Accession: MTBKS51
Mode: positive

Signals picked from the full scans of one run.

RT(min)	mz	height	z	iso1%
4.26	648.078	9.9e1	-	-
4.26	127.040	4.8e1	-	-
4.26	619.116	3.4e1	-	-
4.27	162.055	5.7e1	1	11
4.27	231.049	5.7e1	-	-
4.27	377.044	5.7e1	-	-
4.28	340.158	1.1e2	-	-
4.28	417.070	5.8e1	-	-
4.28	207.138	5.1e1	-	-
4.29	387.200	4.2e1	-	-
4.30	449.107	5.6e1	-	-
4.33	625.179	7.1e1	-	-
4.34	235.622	4.3e1	-	-
4.35	741.219	6.4e1	1	52
4.36	741.230	8.2e1	1	41
4.37	772.266	6.9e1	-	-
4.39	443.298	7.5e1	-	-
4.39	520.331	3.7e1	-	-
4.39	315.133	3.2e1	-	-
4.43	154.987	3.2e1	-	-
4.46	205.044	7.1e1	-	-
4.46	452.034	6.6e1	-	-
4.46	479.073	4.4e1	-	-
4.46	118.033	4.2e1	-	-
4.46	240.073	4.2e1	-	-
4.46	219.063	3.2e1	-	-
4.47	421.014	8.5e1	-	-
4.47	455.029	4.1e1	-	-
4.47	535.001	4.0e1	-	-
4.47	533.002	3.9e1	-	-
4.47	177.051	3.9e1	-	-
4.48	154.991	4.2e1	-	-
4.51	159.967	3.3e1	-	-
4.53	130.009	6.6e1	-	-
4.54	741.221	3.6e1	-	-
4.55	207.137	9.6e1	-	-
4.55	440.111	6.8e1	-	-
4.55	225.145	5.7e1	-	-
4.55	441.120	3.8e1	-	-
4.57	575.181	4.3e1	-	-
4.58	575.171	4.8e1	-	-
4.58	102.014	4.3e1	-	-
4.59	1211.273	4.5e1	-	-
4.60	528.055	8.5e1	-	-
4.60	287.056	3.9e1	-	-
4.60	1064.185	3.4e1	-	-
4.61	632.082	1.1e2	1	34
4.62	569.086	4.2e1	-	-
4.64	369.114	3.5e1	-	-
4.65	520.192	3.7e1	-	-
4.65	193.085	3.5e1	-	-
4.66	341.140	3.5e1	-	-
4.66	538.222	3.2e1	-	-
4.67	311.130	4.6e1	-	-
4.68	540.244	3.3e1	-	-
4.68	219.101	7.1e1	-	-
4.68	102.013	3.7e1	-	-
4.69	158.003	1.1e2	-	-
4.69	783.299	3.7e1	-	-
4.71	186.957	8.2e1	-	-
4.71	418.203	3.2e1	-	-
4.72	102.016	4.8e1	-	-
4.74	130.008	5.8e1	-	-
4.74	111.019	6.2e1	-	-
4.74	154.988	4.8e1	-	-
4.79	436.178	7.1e1	-	-
4.79	441.132	7.1e1	-	-
4.79	325.108	6.5e1	-	-
4.80	441.138	8.2e1	-	-
4.80	355.119	7.8e1	-	-
4.80	396.049	5.1e1	-	-
4.80	472.075	4.1e1	1	43
4.83	111.979	3.2e1	-	-
4.84	111.985	4.1e1	-	-
4.87	229.976	6.4e1	-	-
4.87	757.175	3.3e1	-	-
4.88	706.130	1.0e2	-	-
4.88	601.067	6.1e1	1	47
4.88	695.156	5.9e1	-	-
4.88	366.038	4.1e1	-	-
4.88	1228.162	3.9e1	-	-
4.89	1073.171	1.2e2	-	-
4.89	1079.170	1.1e2	1	40
4.89	1418.257	1.1e2	-	-
4.89	619.070	1.1e2	-	-
4.89	1059.155	1.1e2	1	79
4.89	503.116	9.2e1	1	29
4.89	739.094	7.4e1	-	-
4.89	499.081	4.3e1	-	-
4.89	1072.166	4.2e1	-	-
4.89	1083.174	4.2e1	-	-
4.89	356.073	4.1e1	-	-
4.89	575.173	4.1e1	-	-
4.89	438.035	3.9e1	-	-
4.89	559.095	3.7e1	-	-
4.89	1089.155	3.6e1	-	-
4.89	1401.226	3.6e1	-	-
4.89	440.015	3.5e1	-	-
4.90	1038.277	1.2e2	1	47
4.90	1019.234	9.5e1	1	60
